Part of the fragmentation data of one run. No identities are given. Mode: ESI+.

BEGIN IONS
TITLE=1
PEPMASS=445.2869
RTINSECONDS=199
80.052 15
89.062 20
103.072 30
133.088 64
177.104 18
191.128 18
193.051 59
205.145 22
237.079 15
303.673 15
427.287 100
428.260 43
428.289 51
428.765 19
436.774 79
437.284 27
437.769 29
439.251 31
END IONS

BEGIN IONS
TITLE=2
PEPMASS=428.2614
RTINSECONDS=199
87.040 12
89.060 85
90.065 10
103.074 14
133.086 100
134.083 10
147.100 13
155.098 40
159.101 10
177.111 50
191.127 12
193.049 11
203.125 11
221.141 13
249.171 10
265.160 10
369.262 10
381.169 11
END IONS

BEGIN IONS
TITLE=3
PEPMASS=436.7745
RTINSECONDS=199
89.059 33
103.040 42
133.087 100
134.086 28
134.100 23
147.067 18
175.094 19
210.118 31
221.147 23
228.130 31
230.114 18
236.127 27
356.921 18
406.240 36
413.770 26
428.270 40
428.762 34
436.772 44
END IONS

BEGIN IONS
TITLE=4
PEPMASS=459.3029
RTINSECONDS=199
99.045 39
103.040 67
133.081 100
167.106 49
177.113 72
201.125 57
205.104 43
222.158 43
263.142 39
264.142 48
300.145 40
311.194 42
334.169 39
391.849 37
431.075 42
450.793 79
457.231 49
457.738 48
END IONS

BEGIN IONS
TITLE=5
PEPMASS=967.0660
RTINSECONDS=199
250.908 5
275.117 4
344.151 4
364.995 5
433.935 5
473.970 4
481.214 4
549.331 4
676.634 4
677.974 7
678.019 4
751.254 4
789.988 12
916.475 5
922.010 100
923.019 28
923.084 7
924.036 5
END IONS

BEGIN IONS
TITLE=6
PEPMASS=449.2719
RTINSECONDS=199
89.059 6
124.078 5
133.086 19
177.113 14
193.050 100
194.048 11
221.137 5
237.074 37
237.110 6
238.072 5
413.190 5
431.195 28
433.220 5
439.267 9
439.745 5
443.751 5
447.251 6
449.270 93
END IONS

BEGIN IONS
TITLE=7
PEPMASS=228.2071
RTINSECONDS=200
156.138 29
183.148 100
184.149 34
185.158 22
186.978 10
194.118 21
209.116 28
211.125 27
END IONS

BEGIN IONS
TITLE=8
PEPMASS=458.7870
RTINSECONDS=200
89.059 51
133.085 100
134.093 9
175.097 15
177.111 85
178.112 10
188.099 9
199.126 10
221.138 37
265.170 31
309.190 20
353.216 13
406.251 10
441.264 10
450.274 19
450.776 9
451.281 15
457.229 10
END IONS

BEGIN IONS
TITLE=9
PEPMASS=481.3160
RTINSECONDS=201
133.087 82
133.103 61
135.092 86
164.042 65
175.099 96
177.096 59
177.117 82
225.139 82
256.113 62
266.176 63
354.009 72
398.242 100
404.192 64
459.275 88
473.312 73
473.805 87
479.262 89
481.317 85
END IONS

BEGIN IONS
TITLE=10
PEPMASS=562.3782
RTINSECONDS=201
130.066 28
133.082 76
177.112 31
216.158 24
238.145 28
239.153 30
260.196 29
335.130 31
351.243 31
381.248 29
392.270 48
415.151 30
453.350 26
542.354 28
543.345 40
545.338 33
560.334 28
562.371 100
END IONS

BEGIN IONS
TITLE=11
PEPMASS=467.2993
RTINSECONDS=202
117.085 21
133.085 100
177.108 48
188.099 30
221.136 44
251.152 19
309.186 30
329.164 23
441.271 19
450.277 30
450.783 19
458.793 82
459.290 28
460.285 18
461.264 36
461.792 18
464.222 19
465.265 20
END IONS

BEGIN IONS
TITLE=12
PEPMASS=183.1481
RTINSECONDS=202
95.091 34
97.964 19
113.961 22
122.916 20
141.958 48
142.941 28
143.953 24
156.135 74
159.972 23
161.095 50
165.123 27
183.146 100
END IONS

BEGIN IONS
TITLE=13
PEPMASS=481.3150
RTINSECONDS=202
89.057 17
103.039 16
133.086 100
177.120 18
196.110 21
208.091 18
228.116 20
242.122 16
242.243 17
253.097 15
295.042 16
371.231 31
389.061 20
390.251 17
454.211 16
472.793 17
479.247 71
479.757 48
END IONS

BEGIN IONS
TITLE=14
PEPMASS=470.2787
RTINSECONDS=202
87.077 19
89.060 100
103.042 21
133.086 100
135.073 21
161.118 30
188.103 20
191.155 19
210.115 20
232.128 18
287.144 17
298.180 17
309.186 40
379.675 18
459.292 22
461.257 20
461.764 28
468.159 25
END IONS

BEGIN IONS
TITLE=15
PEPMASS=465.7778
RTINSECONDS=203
87.068 19
101.060 15
133.085 17
177.113 11
178.989 11
182.955 18
228.169 12
235.116 19
313.183 15
347.188 13
359.194 14
398.250 11
401.136 14
407.126 14
430.239 14
437.189 13
463.249 100
464.250 35
END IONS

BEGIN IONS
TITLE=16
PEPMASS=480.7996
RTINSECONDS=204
89.057 45
103.039 26
133.087 83
134.090 45
139.045 21
155.098 23
177.113 62
199.124 43
206.125 21
221.140 100
243.148 25
254.141 20
265.158 32
307.169 21
450.273 20
459.852 22
472.301 19
472.824 19
END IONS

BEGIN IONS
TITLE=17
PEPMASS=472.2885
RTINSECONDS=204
89.061 27
103.039 25
131.069 61
133.086 100
135.085 23
147.102 65
148.110 27
155.102 36
173.075 21
177.111 66
193.050 38
228.117 24
237.069 21
337.224 29
346.189 24
369.143 21
423.778 21
423.853 24
END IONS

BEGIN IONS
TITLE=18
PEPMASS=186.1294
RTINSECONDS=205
103.057 15
116.054 12
127.094 47
128.095 15
141.093 19
142.081 23
145.067 33
145.874 8
159.971 14
162.105 16
163.113 100
168.104 16
181.121 15
182.134 10
186.130 96
END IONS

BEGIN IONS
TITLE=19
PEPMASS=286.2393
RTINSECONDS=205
204.797 18
207.177 16
210.011 11
221.105 4
228.129 12
233.117 13
235.170 9
242.174 8
262.246 11
269.146 15
286.239 100
END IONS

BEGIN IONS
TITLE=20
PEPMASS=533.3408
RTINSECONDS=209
89.058 14
102.066 12
133.086 46
177.109 36
188.103 12
193.048 100
237.075 57
265.161 18
333.057 12
357.300 12
515.341 37
516.359 15
519.244 29
520.255 12
524.825 44
525.339 36
527.300 19
530.269 16
END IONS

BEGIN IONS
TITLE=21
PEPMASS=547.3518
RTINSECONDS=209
89.057 17
117.052 13
133.086 100
161.112 12
177.113 46
178.944 12
209.173 13
228.124 16
243.153 11
310.167 12
331.178 11
457.097 11
529.309 14
538.500 11
538.843 16
539.346 16
545.285 26
545.769 18
END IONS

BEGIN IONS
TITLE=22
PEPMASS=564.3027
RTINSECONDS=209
87.041 33
133.087 42
175.099 28
193.046 30
235.118 23
246.057 26
321.046 23
333.081 25
349.034 32
358.029 33
428.228 37
449.982 23
541.954 39
548.357 29
561.335 33
561.817 24
562.409 25
564.298 100
END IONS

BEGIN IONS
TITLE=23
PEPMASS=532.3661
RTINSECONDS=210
101.107 44
111.057 35
133.088 39
177.109 64
217.112 32
237.076 86
243.149 48
261.130 42
298.166 39
320.157 33
371.246 35
400.235 50
428.779 36
480.169 35
515.343 49
518.631 36
530.351 39
532.360 100
END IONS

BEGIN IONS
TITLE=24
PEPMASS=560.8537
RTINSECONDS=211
87.050 21
89.060 31
113.059 30
132.073 24
133.084 100
135.102 23
166.090 26
177.109 47
188.100 29
221.149 48
229.130 25
276.156 26
299.158 25
459.285 21
549.326 64
550.350 21
555.330 28
558.838 49
END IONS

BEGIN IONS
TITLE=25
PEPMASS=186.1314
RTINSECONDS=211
85.050 23
99.064 21
112.108 23
114.954 15
117.979 19
123.118 20
127.091 32
135.084 27
139.111 38
145.106 46
145.939 19
146.104 14
158.115 22
163.115 68
164.122 27
165.116 21
181.123 22
186.133 100
END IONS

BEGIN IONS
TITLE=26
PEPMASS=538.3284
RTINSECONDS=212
87.046 36
89.073 35
102.067 32
122.064 39
133.089 100
145.093 34
147.065 33
175.100 45
193.053 47
228.124 34
292.927 35
294.173 39
333.071 35
334.066 43
441.264 37
507.489 32
531.823 44
536.275 44
END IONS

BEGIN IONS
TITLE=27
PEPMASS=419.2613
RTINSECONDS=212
89.060 19
94.068 17
191.156 12
208.153 9
253.044 13
263.049 9
277.079 10
287.163 13
303.192 10
355.204 10
362.128 10
381.045 8
391.254 10
399.210 12
402.153 10
417.235 12
417.270 13
419.260 100
END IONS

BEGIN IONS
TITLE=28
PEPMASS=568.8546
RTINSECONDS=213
89.064 23
133.086 100
177.108 55
188.105 24
201.109 19
220.141 23
221.137 89
254.130 16
265.162 28
295.689 16
309.213 18
362.180 16
414.270 20
524.820 19
560.838 19
561.341 18
567.304 59
568.849 22
END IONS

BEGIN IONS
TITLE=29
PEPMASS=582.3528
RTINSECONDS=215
89.060 28
117.089 18
133.085 48
135.099 16
168.105 16
177.115 100
177.161 15
221.138 53
230.147 21
243.150 16
263.096 15
325.128 34
483.082 16
552.298 17
563.250 23
579.350 21
580.290 20
582.353 26
END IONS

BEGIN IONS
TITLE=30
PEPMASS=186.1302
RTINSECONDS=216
99.059 18
107.050 20
117.982 20
122.068 16
127.092 62
142.087 15
145.103 27
158.118 13
161.974 15
163.114 100
163.152 17
163.917 16
163.938 15
164.099 22
164.120 13
168.101 21
169.116 14
186.131 95
END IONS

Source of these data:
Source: Homo sapiens
Instrument: maXis
Preparation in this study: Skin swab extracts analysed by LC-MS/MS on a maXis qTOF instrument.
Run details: material: skin swab extract
Study: skin swabs
